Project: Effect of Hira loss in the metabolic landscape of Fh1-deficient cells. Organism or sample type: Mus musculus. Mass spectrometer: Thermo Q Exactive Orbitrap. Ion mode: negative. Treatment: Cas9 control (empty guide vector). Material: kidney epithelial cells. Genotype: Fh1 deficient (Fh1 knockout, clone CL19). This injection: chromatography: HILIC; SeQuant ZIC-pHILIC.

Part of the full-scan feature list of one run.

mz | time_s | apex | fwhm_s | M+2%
167.054 | 12 | 7.7e4 | 8 | -
167.054 | 20 | 7.1e4 | 11 | -
219.165 | 21 | 9.0e4 | 35 | -
85.029 | 26 | 3.1e5 | 7 | -
106.041 | 32 | 8.2e4 | 8 | -
125.900 | 33 | 8.5e4 | 19 | -
219.187 | 36 | 8.7e4 | 26 | -
103.999 | 43 | 6.5e5 | 21 | -
174.955 | 43 | 1.2e5 | 55 | -
167.054 | 46 | 7.6e4 | 31 | -
125.900 | 47 | 7.0e4 | 17 | -
155.002 | 48 | 7.3e4 | 53 | -
125.900 | 53 | 7.7e4 | 16 | -
529.131 | 55 | 1.0e5 | 8 | -
219.187 | 55 | 8.6e4 | 19 | -
167.054 | 60 | 7.4e4 | 7 | -
140.920 | 60 | 7.2e4 | 62 | -
103.999 | 61 | 6.9e5 | 24 | -
154.948 | 61 | 3.0e5 | 57 | -
173.958 | 61 | 1.7e5 | 58 | -
409.109 | 62 | 3.3e5 | 12 | -
118.051 | 62 | 2.8e5 | 60 | -
289.088 | 62 | 2.6e5 | 9 | -
80.917 | 62 | 1.9e5 | 62 | -
317.083 | 62 | 1.1e5 | 9 | -
167.852 | 62 | 9.8e4 | 49 | -
142.917 | 62 | 8.2e4 | 61 | -
472.105 | 63 | 1.6e5 | 13 | -
254.883 | 63 | 1.1e5 | 54 | -
167.054 | 63 | 7.5e4 | 8 | -
252.885 | 66 | 1.2e5 | 53 | -
333.078 | 67 | 3.8e5 | 7 | -
343.064 | 68 | 3.5e5 | 55 | -
411.091 | 68 | 6.7e4 | 55 | -
232.925 | 69 | 2.4e5 | 58 | -
169.850 | 71 | 1.2e5 | 52 | -
172.993 | 71 | 8.5e4 | 58 | -
136.992 | 72 | 3.4e5 | 57 | -
105.936 | 72 | 1.6e5 | 53 | -
141.003 | 72 | 7.5e4 | 39 | -
219.165 | 73 | 9.9e4 | 34 | -
419.012 | 73 | 9.5e4 | 6 | -
107.934 | 73 | 8.7e4 | 60 | -
793.504 | 74 | 7.0e5 | 7 | -
867.517 | 74 | 7.0e5 | 8 | 22
791.489 | 74 | 6.4e5 | 8 | -
817.504 | 74 | 5.7e5 | 8 | -
795.519 | 74 | 5.2e5 | 8 | -
843.516 | 74 | 4.7e5 | 8 | -
841.503 | 74 | 4.6e5 | 9 | -
782.500 | 74 | 3.4e5 | 8 | -
797.535 | 74 | 3.4e5 | 7 | -
775.550 | 74 | 3.0e5 | 9 | -
784.515 | 74 | 2.7e5 | 8 | -
845.533 | 74 | 2.2e5 | 10 | -
767.491 | 74 | 2.2e5 | 8 | -
873.550 | 74 | 1.7e5 | 9 | -
847.545 | 74 | 1.3e5 | 6 | -
838.561 | 74 | 1.3e5 | 6 | -
799.550 | 74 | 1.2e5 | 5 | -
125.900 | 74 | 1.1e5 | 19 | -
261.114 | 74 | 1.0e5 | 43 | -
871.574 | 74 | 9.6e4 | 5 | -
859.535 | 75 | 9.8e5 | 8 | -
786.532 | 75 | 8.9e5 | 9 | -
861.551 | 75 | 7.9e5 | 8 | 28
773.535 | 75 | 7.9e5 | 10 | -
745.504 | 75 | 7.4e5 | 8 | -
535.285 | 75 | 5.7e5 | 7 | -
758.499 | 75 | 5.3e5 | 9 | -
833.520 | 75 | 5.2e5 | 9 | -
835.535 | 75 | 5.0e5 | 8 | 27
834.528 | 75 | 4.9e5 | 8 | -
732.484 | 75 | 4.8e5 | 10 | 19
771.520 | 75 | 4.8e5 | 8 | -
273.128 | 75 | 4.7e5 | 8 | -
808.515 | 75 | 4.0e5 | 8 | -
769.504 | 75 | 3.7e5 | 7 | -
869.561 | 75 | 2.9e5 | 5 | -
855.505 | 75 | 2.6e5 | 9 | -
743.489 | 75 | 2.6e5 | 8 | -
881.520 | 75 | 2.5e5 | 8 | -
871.533 | 75 | 2.3e5 | 7 | -
807.504 | 75 | 2.3e5 | 9 | -
719.489 | 75 | 1.8e5 | 9 | -
839.488 | 75 | 1.7e5 | 7 | -
806.500 | 75 | 1.5e5 | 6 | -
461.161 | 75 | 1.3e5 | 27 | -
717.474 | 75 | 1.3e5 | 7 | -
489.279 | 75 | 1.2e5 | 5 | -
305.177 | 75 | 7.9e4 | 6 | -
83.060 | 75 | 7.8e4 | 5 | -
421.228 | 76 | 6.5e5 | 8 | -
365.343 | 76 | 2.3e5 | 9 | -
831.504 | 76 | 1.6e5 | 8 | -
125.900 | 76 | 1.6e5 | 7 | -
815.489 | 76 | 1.2e5 | 7 | -
313.079 | 76 | 7.9e4 | 7 | -
738.511 | 77 | 9.3e5 | 13 | 25
720.499 | 77 | 8.2e5 | 12 | -
